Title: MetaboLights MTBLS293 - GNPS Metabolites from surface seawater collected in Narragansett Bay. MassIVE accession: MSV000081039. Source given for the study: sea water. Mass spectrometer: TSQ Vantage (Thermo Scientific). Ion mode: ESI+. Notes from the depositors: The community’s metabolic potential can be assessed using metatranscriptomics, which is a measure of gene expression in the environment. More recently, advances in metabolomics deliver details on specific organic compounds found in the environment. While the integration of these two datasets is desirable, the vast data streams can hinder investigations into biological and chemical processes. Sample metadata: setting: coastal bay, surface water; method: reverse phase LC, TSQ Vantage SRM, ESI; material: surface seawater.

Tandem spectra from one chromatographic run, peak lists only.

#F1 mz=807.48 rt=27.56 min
M/Z	rel. int.
747.3976	1000
687.5479	186
789.5625	116
771.3607	115
691.4063	75
761.4980	50
788.7810	43
618.4165	41

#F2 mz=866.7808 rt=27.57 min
M/Z	rel. int.
807.3401	1000
747.4681	132
463.4926	117
594.4673	106
807.8869	104
849.3672	97
639.1137	89
611.5112	77
691.2205	68
649.5161	58

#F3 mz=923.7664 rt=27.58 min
M/Z	rel. int.
863.5062	1000
640.4321	705
639.4828	338
641.3771	254
803.5184	199
319.1172	152
603.7621	107
743.5050	81
905.3917	78
718.9072	69

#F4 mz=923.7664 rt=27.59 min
M/Z	rel. int.
641.4478	1000
639.5846	417
864.4811	178
319.1977	155
321.2961	85
627.5697	61

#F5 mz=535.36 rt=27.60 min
M/Z	rel. int.
517.2401	1000
475.2788	271
466.9776	236
527.3030	215
252.9531	202
454.1765	188
411.0215	148
351.3079	127
518.1277	125
294.3058	123

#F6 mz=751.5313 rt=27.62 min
M/Z	rel. int.
495.3013	1000
691.2886	849
497.3619	727
631.4747	348
692.4045	180
523.4324	157
733.2043	74
614.9163	71
682.4239	70
704.7848	67

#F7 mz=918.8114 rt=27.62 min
M/Z	rel. int.
859.4401	1000
603.7089	624
619.5426	601
883.6425	568
782.7790	544
875.8152	387
617.4067	330
850.8178	281
673.4105	264
872.8792	258

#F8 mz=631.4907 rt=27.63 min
M/Z	rel. int.
319.2008	1000
375.2932	715
376.2498	284
614.1856	235
320.3000	197
614.9645	139
564.0173	76
279.3139	69
554.8995	64
572.7181	53

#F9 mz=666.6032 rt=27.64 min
M/Z	rel. int.
607.2468	1000
648.4561	755
620.4120	521
606.4374	444
546.6447	413
536.3092	412
584.5469	406
598.0808	348
547.5262	301
649.3713	293

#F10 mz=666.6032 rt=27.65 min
M/Z	rel. int.
607.3648	1000
530.5776	333
650.3187	240
649.2438	228
546.9755	168
608.2831	126
598.9462	123
295.2883	107
317.1016	85
603.2789	79

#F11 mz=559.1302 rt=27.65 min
M/Z	rel. int.
541.1060	1000
422.8943	971
540.3987	674
522.4905	495
499.4102	452
527.0529	360
430.8698	354
500.4209	307
408.3736	292
261.1574	277

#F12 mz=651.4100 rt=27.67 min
M/Z	rel. int.
591.3627	1000
514.6555	841
477.4289	824
633.3427	525
491.4776	470
395.1865	376
582.9120	296
505.3022	195
590.5019	135
565.3312	124

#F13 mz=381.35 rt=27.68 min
M/Z	rel. int.
311.2607	1000
203.2387	884
161.0669	786
173.0457	699
297.2015	635
217.1081	625
215.2731	604
146.9919	565
313.1214	563
201.2290	507

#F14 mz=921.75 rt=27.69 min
M/Z	rel. int.
861.4573	1000
639.5808	171
903.2412	168
801.3643	144
603.4500	76
785.1954	67
621.5773	63
885.4476	55
579.5750	49
601.3160	48

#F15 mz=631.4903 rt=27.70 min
M/Z	rel. int.
319.2399	1000
375.2130	941
613.2556	302
613.9909	98
549.3804	91
571.5156	62
562.6603	62
343.1472	60
378.7991	60
585.1523	52

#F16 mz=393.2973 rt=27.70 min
M/Z	rel. int.
281.2212	1000
352.2395	233
226.0887	176
375.2421	154
365.3008	98
323.3143	67
148.9688	53
325.1513	50
365.8871	49
291.2549	46

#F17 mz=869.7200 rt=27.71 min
M/Z	rel. int.
811.6888	1000
613.5582	527
809.3517	523
851.4387	472
751.6738	294
820.3368	210
833.2994	196
345.1260	161
351.2269	160
725.6437	144

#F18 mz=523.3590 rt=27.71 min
M/Z	rel. int.
210.9936	1000
267.2172	581
505.2471	496
463.3254	284
313.2478	222
454.7533	133
209.1608	79
491.2900	74
441.1469	54
442.5151	48

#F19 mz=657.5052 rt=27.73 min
M/Z	rel. int.
319.1685	1000
375.2651	359
639.4335	118
613.2848	62
490.1163	61
357.1905	53
597.3302	50
432.3467	48
476.0765	47
640.4012	47

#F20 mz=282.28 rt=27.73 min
M/Z	rel. int.
265.1515	1000
247.1777	812
135.0093	179
133.9846	109
264.2067	88
169.9479	87
149.0538	85
184.1493	80
95.1064	70
226.1450	64

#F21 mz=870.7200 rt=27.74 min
M/Z	rel. int.
613.4390	1000
319.1955	448
598.5082	110
734.3824	105
573.7723	69
851.9338	68
854.0302	58
445.0525	52
829.5697	47
614.5488	43

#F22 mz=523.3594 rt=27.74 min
M/Z	rel. int.
211.0926	1000
267.0079	597
506.5380	274
212.0721	260
313.3661	224
507.6115	188
505.6769	176
463.4753	159
461.0659	123
464.2549	111

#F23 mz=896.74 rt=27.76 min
M/Z	rel. int.
639.4818	1000
613.4893	537
319.2976	336
836.4402	83
850.3436	44
656.4153	42

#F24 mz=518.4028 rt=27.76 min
M/Z	rel. int.
483.2574	1000
501.0559	419
500.2734	376
436.3766	197
450.0640	148
357.2575	117
245.2620	110
280.2477	109
235.2708	93
472.8439	67

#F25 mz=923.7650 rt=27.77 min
M/Z	rel. int.
642.4514	1000
640.4427	657
641.4586	394
639.4844	190
907.5453	146
865.3792	138
319.1828	128
668.6449	128
321.1382	91
669.1795	84

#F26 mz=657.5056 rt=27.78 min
M/Z	rel. int.
319.1699	1000
375.1756	271
320.1211	195
376.3351	158
640.3513	134
641.1789	109
589.7275	71
639.5341	69
537.3707	66
623.2862	65

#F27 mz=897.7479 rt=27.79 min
M/Z	rel. int.
642.4127	1000
641.5724	604
616.4435	513
319.3807	219
321.4002	210
578.5456	207
614.6855	202
615.4357	192
322.1311	138
600.5998	136

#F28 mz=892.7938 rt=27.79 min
M/Z	rel. int.
833.5577	1000
773.5081	275
545.4244	224
795.7563	170
605.6768	151
601.5972	126
723.3201	114
865.1806	107
875.2101	105
861.2838	80

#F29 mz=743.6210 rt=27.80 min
M/Z	rel. int.
725.2665	1000
685.4650	914
675.4205	790
683.3912	730
697.6328	646
491.0898	571
728.3895	503
487.3603	429
611.4244	426
465.2545	395

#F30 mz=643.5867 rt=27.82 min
M/Z	rel. int.
625.2231	1000
597.2524	458
643.5808	282
608.1870	271
510.3416	239
528.4467	233
603.2153	228
430.4034	183
507.0458	182
446.4174	170

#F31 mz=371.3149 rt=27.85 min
M/Z	rel. int.
259.0556	1000
146.8961	595
128.9747	416
240.9029	407
353.2562	159
355.1648	144
329.0839	140
110.9362	127
234.8653	76
289.2258	53

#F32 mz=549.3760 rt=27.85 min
M/Z	rel. int.
211.0171	1000
531.2713	602
489.2959	378
267.2340	310
530.5795	241
339.3466	190
353.1493	176
367.2823	172
485.3584	171
377.3723	169

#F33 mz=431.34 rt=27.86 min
M/Z	rel. int.
413.2635	1000
362.7604	565
227.0214	181
294.7426	115
414.1011	52
404.2576	43

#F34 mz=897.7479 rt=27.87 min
M/Z	rel. int.
641.4393	1000
615.5485	491
613.4724	343
319.2192	270
321.1725	182
320.1825	130
642.6016	97
880.3614	88
577.4140	79
599.4231	69

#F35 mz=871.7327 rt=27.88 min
M/Z	rel. int.
615.4789	1000
321.3076	257
319.0450	80
673.3854	76
855.0482	58
616.4533	57
854.3432	56
720.2953	54
573.5108	53
614.4158	48

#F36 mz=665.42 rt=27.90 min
M/Z	rel. int.
409.1902	1000
491.3092	944
605.3590	578
505.3438	337
647.3812	253
477.2509	231
545.4979	147
665.4160	117
235.0801	104
608.3698	86

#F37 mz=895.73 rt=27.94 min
M/Z	rel. int.
835.4173	1000
639.4634	282
827.3620	152
758.9923	146
826.5776	113
859.5503	109

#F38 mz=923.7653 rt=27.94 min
M/Z	rel. int.
641.4489	1000
639.4341	351
319.1784	238
321.3922	151
627.4970	74
864.2637	70
880.3047	42
625.4413	41
640.4317	41

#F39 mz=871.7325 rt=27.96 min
M/Z	rel. int.
614.6208	1000
613.4395	943
615.6334	601
319.2275	510
786.8691	456
853.6854	301
802.9010	249
797.5584	186
734.4688	184
593.2792	174

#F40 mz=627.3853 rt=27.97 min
M/Z	rel. int.
247.0325	1000
610.8039	174
247.9802	111
546.3139	56
609.9613	54
374.3089	41
375.2326	40

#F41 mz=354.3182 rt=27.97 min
M/Z	rel. int.
313.1732	1000
314.2471	948
332.0887	357
331.0001	301
295.1565	75
296.1882	70

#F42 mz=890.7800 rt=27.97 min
M/Z	rel. int.
771.3979	1000
568.9329	857
873.2216	738
692.9098	647
620.7178	531
339.3834	485
475.0833	410
598.6035	384
712.3691	343
686.6130	341

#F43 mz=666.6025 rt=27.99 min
M/Z	rel. int.
607.3619	1000
649.2527	792
606.3199	689
547.2772	561
648.3558	535
409.4087	408
620.3562	358
410.1870	320
478.4140	236
630.2240	232

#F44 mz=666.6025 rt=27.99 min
M/Z	rel. int.
607.3655	1000
649.1775	329
608.3794	196
547.5223	191
385.3299	174
530.7415	170
507.2911	164
411.2613	152
415.1469	150
585.7789	143

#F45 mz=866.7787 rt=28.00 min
M/Z	rel. int.
806.3817	1000
746.5169	250
848.2647	158
814.3571	107
822.7138	85
849.0067	72
609.1562	70
830.1661	62
738.1831	46
808.3957	42

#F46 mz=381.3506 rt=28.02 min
M/Z	rel. int.
311.2191	1000
257.2415	949
297.2134	843
161.0269	823
285.2533	776
243.3040	747
245.1281	677
147.0456	668
229.0810	636
363.1139	529

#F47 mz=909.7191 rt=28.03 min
M/Z	rel. int.
909.7131	1000
849.3967	111
613.5462	94
653.5090	52
789.1934	31
682.6803	15
729.1872	14
612.5184	13
401.2549	12
851.4146	12

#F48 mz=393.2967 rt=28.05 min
M/Z	rel. int.
393.2942	1000
281.1153	420
375.3124	80
352.2145	60
311.3851	31
347.0965	26
339.2331	25
323.2572	24
331.3472	22
258.1488	21

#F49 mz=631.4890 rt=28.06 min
M/Z	rel. int.
319.1658	1000
375.2204	270
571.2153	226
613.5911	152
587.4926	98
613.0494	68
481.4751	63
585.4421	57
470.2227	54
477.3925	53

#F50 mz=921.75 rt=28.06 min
M/Z	rel. int.
861.5289	1000
619.3943	207
639.5469	204
801.5283	79
579.3352	72
621.3076	68
754.6290	66
663.4990	66
641.5851	64
667.0922	61

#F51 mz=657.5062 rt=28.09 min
M/Z	rel. int.
319.2423	1000
375.2178	472
639.4442	191
520.6421	123
640.6027	110
516.5475	70
496.1904	67
551.1295	62
589.7956	61
531.2226	59

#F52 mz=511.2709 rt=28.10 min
M/Z	rel. int.
493.3542	1000
429.3095	921
492.5049	826
333.1289	801
365.3253	794
442.9631	543
467.5360	319
324.8584	276
384.2173	265
353.1057	251

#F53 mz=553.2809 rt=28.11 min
M/Z	rel. int.
535.3109	1000
493.3138	622
472.2798	487
492.4342	447
507.9937	406
508.5164	396
536.1082	390
484.7648	313
478.1559	250
316.0764	244

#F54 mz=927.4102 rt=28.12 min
M/Z	rel. int.
475.2473	1000
642.7109	182
628.5627	112
866.6512	105
644.3795	103
629.6375	95
858.8580	70
890.5417	58
630.3735	56
883.4968	52

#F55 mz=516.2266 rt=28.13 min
M/Z	rel. int.
497.4200	1000
498.3741	816
434.6890	539
447.7987	520
480.3914	317
346.2087	285
380.0620	262
458.1049	253
488.1465	240
471.4666	212

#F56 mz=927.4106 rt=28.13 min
M/Z	rel. int.
475.1133	1000
476.2956	170
671.5141	142
867.4016	128
631.4976	107
909.4516	92
647.5798	70
629.5409	63
751.6064	55
479.3900	42

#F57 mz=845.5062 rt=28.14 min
M/Z	rel. int.
393.3253	1000
475.2193	421
827.0742	374
587.6183	240
776.8359	203
708.7780	199
758.2687	169
661.6663	147
563.6108	141
548.3793	130

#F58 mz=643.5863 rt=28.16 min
M/Z	rel. int.
625.2964	1000
583.5027	612
574.7806	433
626.1136	389
506.9843	342
379.0797	208
597.1714	178
585.1646	169
597.9251	160
305.7940	157

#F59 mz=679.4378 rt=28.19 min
M/Z	rel. int.
505.3505	1000
491.3019	788
423.1841	577
619.4203	156
618.5265	114
227.1021	103
559.3859	70
661.1603	59
597.6052	47
506.3496	46

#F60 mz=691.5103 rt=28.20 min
M/Z	rel. int.
395.2072	1000
319.1418	917
375.2029	564
339.3224	508
631.4621	487
549.4425	226
548.4100	191
672.4545	179
535.3581	147
622.5575	143
